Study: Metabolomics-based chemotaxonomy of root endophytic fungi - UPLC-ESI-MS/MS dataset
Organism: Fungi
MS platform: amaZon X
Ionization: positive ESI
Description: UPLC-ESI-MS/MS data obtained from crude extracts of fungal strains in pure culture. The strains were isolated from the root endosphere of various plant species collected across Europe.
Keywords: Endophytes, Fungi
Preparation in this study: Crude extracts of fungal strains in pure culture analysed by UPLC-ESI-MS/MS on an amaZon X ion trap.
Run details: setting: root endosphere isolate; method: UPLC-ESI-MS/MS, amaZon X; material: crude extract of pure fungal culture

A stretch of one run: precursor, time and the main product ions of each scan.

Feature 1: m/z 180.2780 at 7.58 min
120.0399|940
123.0159|57
148.0145|309
148.9593|68
150.0014|278
152.1028|86
153.0590|999
164.9908|58
166.0529|187

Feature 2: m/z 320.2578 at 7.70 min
161.9839|202
189.9858|123
272.0981|61
290.0554|999
291.0855|128

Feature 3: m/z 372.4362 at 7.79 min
141.0549|66
156.0536|166
158.0875|199
184.0582|110
185.0410|145
202.0376|999
203.0314|504
204.0321|76
293.2305|41
355.1132|877
356.1594|144

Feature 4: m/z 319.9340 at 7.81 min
134.0262|65
159.9762|531
161.0056|136
161.9640|225
188.0294|99
188.9544|70
190.0164|105
217.9739|89
259.0379|74
270.0338|170
271.1014|72
287.0325|999
288.1161|491
289.1173|127
290.0690|862
291.0627|121
300.0378|242
301.0332|146

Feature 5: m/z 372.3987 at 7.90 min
141.0965|48
156.0367|125
158.1340|127
184.0541|44
185.0073|85
202.0466|780
203.0463|251
337.1284|41
354.0970|46
355.1011|999
356.0885|102

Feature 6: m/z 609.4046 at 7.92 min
259.0711|166
377.1793|308
475.2323|215
476.1788|273
477.2026|999
478.1756|250
493.2578|185
545.1598|405
546.1285|240
573.1823|220
574.1761|235
575.2218|497
576.1669|274
577.1677|349
589.4010|140
590.1160|173
591.2080|536
592.2612|234

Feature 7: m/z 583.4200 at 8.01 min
180.0518|194
280.1014|551
281.1081|61
298.0944|999
299.0778|196
447.1248|213
448.1743|58
449.2075|161
450.1330|43
465.1685|108
529.2538|211
530.2068|78
547.2263|369
548.1902|111
565.2000|244
566.2153|79

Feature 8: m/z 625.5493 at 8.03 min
259.0193|108
261.0522|56
271.0837|73
289.0897|50
293.0179|162
294.0396|87
321.1493|56
359.1396|57
393.2349|190
459.1636|94
493.1683|999
494.1960|235
510.1059|51
591.2051|460
592.2761|259
593.2203|299
594.1805|125
607.1683|52

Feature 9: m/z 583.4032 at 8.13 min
180.0728|206
280.0945|577
281.1098|165
298.1114|999
299.1147|95
316.0695|131
355.2744|80
446.1617|98
447.1476|308
448.1106|99
449.2259|271
465.1665|118
529.2297|246
547.2117|435
548.2395|287
564.0779|147
565.2433|443
566.1924|230

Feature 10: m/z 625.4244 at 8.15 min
259.1085|216
279.0793|585
293.0886|327
340.0977|257
393.1456|329
421.2335|167
489.1625|188
490.1244|164
491.2325|152
493.2051|999
494.1939|203
507.0540|179
589.1613|599
590.1464|208
591.1758|589
592.1832|248
593.1952|390
607.1674|549

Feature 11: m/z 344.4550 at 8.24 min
105.0771|107
119.0928|133
121.0979|210
131.0455|110
135.0966|113
138.0749|894
145.0779|132
156.0736|135
240.1651|92
260.2106|107
275.1783|92
278.2136|249
290.2644|170
292.2048|225
308.2542|281
310.2208|250
326.2106|999
327.2196|213

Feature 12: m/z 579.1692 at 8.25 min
249.9990|97
283.0819|67
286.9431|77
312.1036|793
313.1330|79
399.1183|95
401.1848|157
417.1884|73
418.1041|78
443.1534|182
449.1592|67
461.1303|250
479.1180|231
499.2369|112
543.1519|123
549.2267|212
561.1752|999
562.1743|203

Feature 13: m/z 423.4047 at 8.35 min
164.9906|101
223.0529|422
228.7719|158
239.0843|155
269.1470|147
277.0728|164
283.0562|107
283.2112|178
295.1164|999
296.0182|309
307.1383|135
323.0533|96
351.1070|625
352.0955|99
369.0708|984
395.2407|189
403.2336|198
404.1679|124

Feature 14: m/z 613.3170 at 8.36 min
328.1169|999
329.0842|111
460.0917|43
558.4012|48
559.2638|48
577.1891|317
578.1962|105
594.0945|53
595.1930|95
596.1224|60

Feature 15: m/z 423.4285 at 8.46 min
194.9997|184
227.1453|181
238.0219|169
251.0761|408
263.1141|281
267.1610|200
279.0840|180
295.0342|298
335.1780|217
351.1019|390
353.0974|184
369.1971|221
387.2085|250
395.2158|188
403.1593|380
405.2208|999
406.2471|426
407.2126|291

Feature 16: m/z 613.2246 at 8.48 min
287.0782|132
327.7111|125
328.1143|999
375.1347|141
407.1124|137
447.1325|115
460.2393|133
511.0723|182
512.0000|218
539.0479|115
565.2248|123
575.1399|148
576.0975|154
577.2722|321
593.2152|257
594.2200|370
595.2391|520
596.1198|210

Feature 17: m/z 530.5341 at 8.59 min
412.2571|522
413.2581|127
430.2502|60
476.3398|74
494.3553|443
495.3425|180
496.3416|303
497.3502|95
512.3173|999
513.3074|263

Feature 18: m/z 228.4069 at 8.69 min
167.0532|501
191.0685|914
197.9590|196
198.9586|211
207.1815|353
209.2315|999
210.9981|213
212.0615|246

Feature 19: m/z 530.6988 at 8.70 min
236.0910|60
372.1872|255
373.2379|46
390.2003|71
412.1974|59
494.3287|398
495.3028|117
496.3698|199
497.3547|53
512.3082|999
513.2898|220

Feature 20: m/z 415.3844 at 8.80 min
119.0846|999
120.1224|130
127.0169|62
133.0571|198
247.0636|95
277.0332|130
279.0607|120
295.0096|312
295.9622|41
397.1215|148

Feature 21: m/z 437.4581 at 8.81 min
157.0392|46
220.1783|43
225.1213|43
227.0309|61
243.1675|56
267.1421|50
283.0845|115
284.1147|70
295.0815|91
303.0445|999
304.0232|262
375.2093|46
377.1671|68
403.1418|57
407.0703|43
421.2374|141

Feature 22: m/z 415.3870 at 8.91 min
119.0720|999
120.1373|64
127.0291|55
133.0257|161
151.0571|42
247.0045|64
277.0570|80
295.0176|240
397.1199|203

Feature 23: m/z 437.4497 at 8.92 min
161.0760|86
233.1075|83
258.9786|131
281.1370|81
283.1133|230
291.0388|95
292.9880|77
303.0569|999
336.0372|79
391.2178|101
392.1688|75
401.1757|115
403.1608|145
417.1977|110
418.2044|125
419.2888|265
420.2913|243
421.2050|109

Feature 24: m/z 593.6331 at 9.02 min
229.0556|90
329.1456|300
330.1642|68
343.2328|59
361.1353|302
411.2052|61
427.2358|126
428.2581|69
429.1443|106
443.1628|100
459.1806|52
461.2076|999
462.1607|186
527.1915|84
559.2225|245
560.2600|64
561.1999|148
577.2716|175

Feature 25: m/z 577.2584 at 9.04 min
273.0856|206
327.1963|209
343.1374|305
345.1407|274
361.1250|211
427.1913|352
443.2108|999
444.1665|205
445.2184|539
446.1290|252
461.1914|251
511.3072|204
541.2155|200
543.2288|383
545.1660|239
558.2576|252
559.2292|489
560.2855|258

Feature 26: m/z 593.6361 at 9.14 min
229.1038|161
259.0548|244
261.0552|193
262.1097|133
289.0977|159
329.1287|239
343.0758|198
359.1658|130
361.1385|460
427.1591|240
429.1978|228
461.2281|999
462.1999|138
509.2552|260
559.2349|286
561.2477|404
562.2601|125
575.1686|164

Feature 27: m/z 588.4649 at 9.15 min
259.0800|122
277.1872|999
279.1744|149
290.0452|172
295.1651|370
401.3658|96
417.3111|104
458.2528|95
507.2893|142
541.1940|185
542.2866|168
553.3381|270
554.3176|91
569.1868|173
570.2627|158
571.3643|866
572.3551|145
577.1406|90

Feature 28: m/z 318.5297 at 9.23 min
265.2514|70
282.2709|636
283.2578|85
300.2538|999
301.2445|188

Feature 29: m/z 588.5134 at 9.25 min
184.1144|276
289.8679|267
311.0034|299
318.2443|349
407.0095|531
452.3711|401
453.2249|266
458.1877|286
488.2447|272
553.1182|277
554.2220|646
569.2106|941
570.3026|384
571.2669|999
572.2996|577
573.2794|527
577.2561|462
578.1656|713

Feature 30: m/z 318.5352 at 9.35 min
265.1812|65
270.1988|51
282.2798|500
283.1949|83
299.2180|57
300.2569|999
301.2604|153

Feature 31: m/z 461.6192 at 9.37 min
207.0604|43
282.0717|57
305.1044|44
361.1900|52
424.2243|49
425.2774|159
426.2865|95
442.2290|160
443.2486|387
444.2878|999
445.2546|120

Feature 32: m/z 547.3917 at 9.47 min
487.0637|999
488.0489|316
489.1104|102
497.0526|173
498.0453|47
529.0807|966
530.0864|284

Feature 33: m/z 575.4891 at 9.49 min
229.1074|409
245.1033|314
275.1039|230
327.1100|336
329.1836|347
343.1332|774
361.0966|222
411.1566|315
425.2466|419
443.1863|999
444.1711|340
541.3334|733
542.3085|270
543.1859|726
555.2953|321
556.2377|982
557.2634|541
558.2024|245

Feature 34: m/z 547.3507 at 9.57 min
429.1494|168
430.1093|54
455.0779|41
485.2021|54
487.1032|999
488.0827|393
489.0608|58
497.0587|125
498.0883|83
519.1289|42
528.2419|88
529.0784|965
530.0490|313
531.1793|80

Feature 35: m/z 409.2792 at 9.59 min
156.0182|51
269.1044|150
279.2095|56
280.1284|999
281.0880|211
291.0749|75
295.1383|102
297.1092|74
309.1229|123
320.0923|48
321.1001|779
322.1041|128
335.1124|53
349.2437|55
389.2720|47
391.2143|648
392.2069|366
393.1994|46

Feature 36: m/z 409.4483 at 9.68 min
269.1076|115
280.1150|66
281.0809|999
282.0829|174
295.1361|46
321.1039|190
322.1311|48
391.1901|253
392.2338|138
393.1496|44

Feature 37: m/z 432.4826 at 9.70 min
156.0989|276
162.0060|58
174.0962|999
175.0914|99
176.0722|98
282.2701|108
300.2587|247
301.2435|76
401.1455|56
402.1975|813
403.1996|128
412.3139|264
413.2746|154
414.2975|78
415.2452|43

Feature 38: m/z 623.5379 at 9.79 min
351.1570|68
369.1161|388
370.1054|105
423.1866|999
424.1446|137
441.1276|143
442.2004|46
477.2327|478
478.2102|90
495.1776|372
496.2149|141
551.1601|691
552.1431|190
569.1826|781
570.2043|140

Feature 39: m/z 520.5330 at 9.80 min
184.0051|999
185.0419|61
423.0888|41
501.3082|51
502.2885|688
503.3149|313
504.2436|46

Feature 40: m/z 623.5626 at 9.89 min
275.1104|146
293.2119|198
296.1110|149
332.0470|143
336.1049|141
369.1231|260
423.1686|999
424.1389|184
477.1452|167
495.2104|556
551.1827|598
552.1165|158
569.1217|448
570.2220|216
604.1666|156
605.2141|333
606.3356|210
607.2339|167

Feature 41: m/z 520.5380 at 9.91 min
184.0329|389
502.3166|999
503.2711|344
504.2795|60

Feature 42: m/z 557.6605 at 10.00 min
187.1471|112
327.2461|122
401.2981|190
409.2622|127
415.2031|197
423.3194|111
427.1894|184
445.3015|105
473.3805|106
487.3390|118
503.4169|160
521.4402|999
522.3677|265
525.1674|129
538.3477|102
539.3931|993
540.3630|538
541.2444|110

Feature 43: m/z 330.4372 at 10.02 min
217.9254|271
227.9544|172
255.1536|251
274.0318|269
283.0176|227
284.1588|320
293.2259|308
294.3039|239
295.2335|165
310.2992|358
311.2784|999
312.0845|403
312.2802|298
313.1718|736
313.3594|182
314.2100|189
317.1102|357
328.2627|250

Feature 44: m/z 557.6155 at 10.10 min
259.1710|109
279.1843|108
281.1859|186
291.2042|106
295.1375|135
353.1913|156
409.3958|199
419.3256|139
447.3480|126
459.3981|141
460.2706|112
503.4285|162
521.4135|709
522.4025|421
538.3337|107
539.1410|226
539.4286|999
540.4409|354

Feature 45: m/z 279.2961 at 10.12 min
109.1112|270
121.1351|317
135.1395|255
137.0891|244
149.1459|271
159.0761|358
161.1416|310
163.1032|388
165.0831|336
173.1112|491
177.1185|306
179.0979|264
195.0439|339
209.0755|248
223.1523|288
243.1706|999
259.1688|267
261.1611|721

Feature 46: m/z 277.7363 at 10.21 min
117.0571|305
121.0946|586
133.1338|320
135.1380|458
147.0932|260
149.1501|599
159.1118|260
161.0956|614
163.1255|312
171.1021|280
175.0797|716
185.0843|294
189.1386|372
217.0998|228
221.0723|388
231.1554|422
241.1437|593
259.1490|999

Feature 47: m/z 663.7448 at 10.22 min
333.1187|257
347.1193|389
351.1727|772
369.2066|318
403.1697|380
404.9188|270
405.3214|326
433.2585|261
451.1902|398
466.2334|290
533.2556|986
534.1864|493
545.2815|619
551.2756|402
552.1714|569
563.1788|999
564.1083|288
645.1575|511

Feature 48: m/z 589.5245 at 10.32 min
277.2420|521
293.2410|219
295.2238|320
296.1769|108
385.2800|64
399.2827|129
401.2195|70
403.3292|165
417.2640|292
431.2146|83
447.3742|77
476.3601|87
543.3926|110
553.4315|164
554.4085|96
571.4156|999
572.3648|331
573.4338|147

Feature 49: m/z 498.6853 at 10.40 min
236.1311|106
480.3593|999
481.3507|309
482.3543|55

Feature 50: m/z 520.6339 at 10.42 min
184.0206|999
348.0776|80
417.2286|85
433.2957|345
434.2691|94
502.3921|48
503.2054|42
504.3311|990

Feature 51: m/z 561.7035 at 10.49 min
229.0931|261
311.1947|95
313.1483|91
329.1675|388
330.1948|125
343.1437|93
345.0948|126
361.1398|270
395.2180|140
397.1877|286
411.2417|226
429.2336|999
430.1970|214
511.2418|91
527.2083|135
529.2137|337
530.2449|107
543.2032|91

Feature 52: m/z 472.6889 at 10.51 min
198.0325|137
216.1383|999
217.1073|90
300.2933|75
315.1926|46
347.0810|48
411.2297|51
417.1688|67
426.2672|58
436.2701|65
437.2918|82
438.3528|45
439.2372|59
441.2375|46
453.3324|358
454.3894|576
455.2908|285
456.3295|392

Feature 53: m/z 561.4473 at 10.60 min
229.1257|181
243.0777|173
259.1324|247
261.0484|181
275.0731|201
329.1612|574
359.2411|174
361.1324|246
411.2292|411
412.2636|245
429.2442|999
430.2239|158
461.2085|199
511.2252|230
527.3252|185
529.2266|366
530.2396|185
542.2571|156

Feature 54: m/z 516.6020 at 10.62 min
187.1184|108
228.1941|100
260.1702|204
308.2627|108
315.2177|95
326.2707|202
327.2549|81
344.1777|85
369.1987|79
400.3489|79
466.4181|112
482.2936|103
484.3608|999
485.3679|319
486.3967|106
497.2138|294
498.3178|501
499.2271|213

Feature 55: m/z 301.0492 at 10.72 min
123.1185|46
135.1243|46
181.0415|120
221.1378|46
236.9025|59
244.9811|111
252.3071|79
254.0823|68
255.2205|54
263.1511|71
264.2906|143
265.2720|66
270.2573|509
271.0983|45
280.7705|78
281.0747|352
282.2486|999
283.1827|163

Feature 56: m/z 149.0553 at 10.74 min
105.1457|908
105.8969|999

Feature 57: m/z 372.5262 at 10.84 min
116.1355|77
282.2749|54
283.2469|999
284.2353|136
300.2457|79
310.2897|249
354.2681|183

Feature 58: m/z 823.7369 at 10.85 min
369.0713|138
423.1828|559
477.2230|419
551.1307|159
555.9281|111
569.1481|488
623.2437|999
624.1988|455
677.2716|426
678.2029|155
695.2858|238
751.2723|671
752.2378|249
769.2806|625
770.3007|332
791.3843|110
804.3956|187
806.2989|243

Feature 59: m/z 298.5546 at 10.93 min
109.0841|103
125.0841|44
163.1155|77
183.0841|714
184.1885|190
186.9649|106
205.0215|60
237.0220|118
244.2409|93
261.1902|52
278.3448|84
279.2151|999
280.1545|518
281.2082|41

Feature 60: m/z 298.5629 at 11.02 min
147.9906|91
156.9600|134
180.0493|199
182.9617|111
183.1761|66
184.0726|108
189.0220|63
200.9907|85
214.1156|99
242.9284|230
251.9279|94
278.9897|449
279.2103|999
279.6915|147
280.0372|579
280.2736|166
281.0144|83
282.2725|152

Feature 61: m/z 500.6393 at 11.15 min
236.0986|82
481.4070|187
482.3931|999
483.3409|333
484.3616|58

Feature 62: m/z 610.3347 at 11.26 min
480.3539|423
481.3054|141
498.3507|999
499.3803|265
592.1959|42

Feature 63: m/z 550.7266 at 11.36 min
236.0440|999
237.0226|104
238.1153|127
294.0366|133
504.3894|47
532.4030|55

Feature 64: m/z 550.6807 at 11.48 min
210.0962|54
236.0568|999
237.0388|100
238.0684|59
254.1186|78
294.1102|185
295.0624|102
343.2122|86
393.1018|90
447.2373|67
458.6955|48
502.1573|53
504.2938|92
514.0745|61
531.2484|100
532.2665|187
533.2623|96
534.1762|65

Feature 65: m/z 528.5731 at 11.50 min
255.1208|60
272.0860|65
273.1046|117
483.2719|52
510.3423|999
511.3467|536
512.4348|82

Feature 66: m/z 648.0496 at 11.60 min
335.1905|145
336.1628|99
560.2573|42
574.3285|999
575.3379|419
576.3544|64
610.3030|131

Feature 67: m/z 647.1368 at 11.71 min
335.2285|168
336.0954|115
349.2606|41
574.3485|999
575.3491|476
576.3219|62
609.2899|51
610.2910|119
611.3348|52
612.2699|84
616.3348|138
617.2920|53
618.3590|46
627.3531|113
628.2463|92
629.2161|41
630.3138|78

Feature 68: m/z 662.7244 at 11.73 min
218.0887|98
336.1466|980
337.0309|107
349.1797|49
350.1903|57
354.1686|87
449.1975|364
450.2112|82
451.4177|57
481.2080|51
549.2335|999
550.3162|272
551.2649|113
588.3525|50
589.3594|52
607.3561|68
644.4075|59
645.4214|60

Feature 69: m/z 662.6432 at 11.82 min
218.1024|211
336.1265|785
349.2410|141
350.2113|148
365.1586|165
449.2411|411
485.2459|143
495.2020|176
496.2667|166
549.2505|999
550.2670|187
551.3596|352
589.2265|220
607.3301|313
643.3841|272
644.1720|209
645.2736|239
646.4435|150

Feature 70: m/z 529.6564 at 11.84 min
171.1402|182
255.0938|368
256.0894|96
311.1807|68
312.2482|143
313.2605|74
329.1534|174
337.2242|85
349.1423|79
413.2799|74
479.2912|103
495.2980|133
497.2530|206
498.3537|85
510.3245|304
510.7689|70
511.3561|999
512.3105|256

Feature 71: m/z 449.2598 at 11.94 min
207.0553|192
208.0748|63
272.2296|67
317.1416|290
318.2195|122
319.1337|732
320.1505|168
335.1526|999
336.1779|259
359.1158|116
360.1249|64
404.2480|154
411.1539|372
429.2392|196
430.2447|193
431.2671|219
432.0112|76
433.2895|610

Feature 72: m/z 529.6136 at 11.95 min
245.0796|115
261.1038|114
329.1449|230
341.2167|113
343.1716|94
371.1698|105
395.2037|122
411.1975|208
429.2112|151
479.2943|430
480.2270|172
495.2664|274
497.2845|999
498.3048|267
499.2540|119
510.3465|142
511.2862|336
512.2920|127

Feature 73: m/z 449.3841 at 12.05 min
207.0811|367
208.0731|183
317.1036|193
319.1772|689
320.1281|398
335.1058|623
336.1416|434
337.1751|260
360.1513|353
391.2824|200
404.1927|216
405.1440|182
414.1256|239
419.2545|226
430.3505|459
431.2522|999
432.2241|474
432.4377|185

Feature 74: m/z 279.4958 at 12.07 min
121.0866|139
137.1231|270
147.0695|115
149.0194|195
151.0563|148
161.0839|179
163.1002|174
173.0232|122
177.1361|160
180.0512|999
181.1224|107
187.0619|168
195.1107|257
219.1882|119
223.1335|257
243.1618|295
261.2133|484
262.1225|125
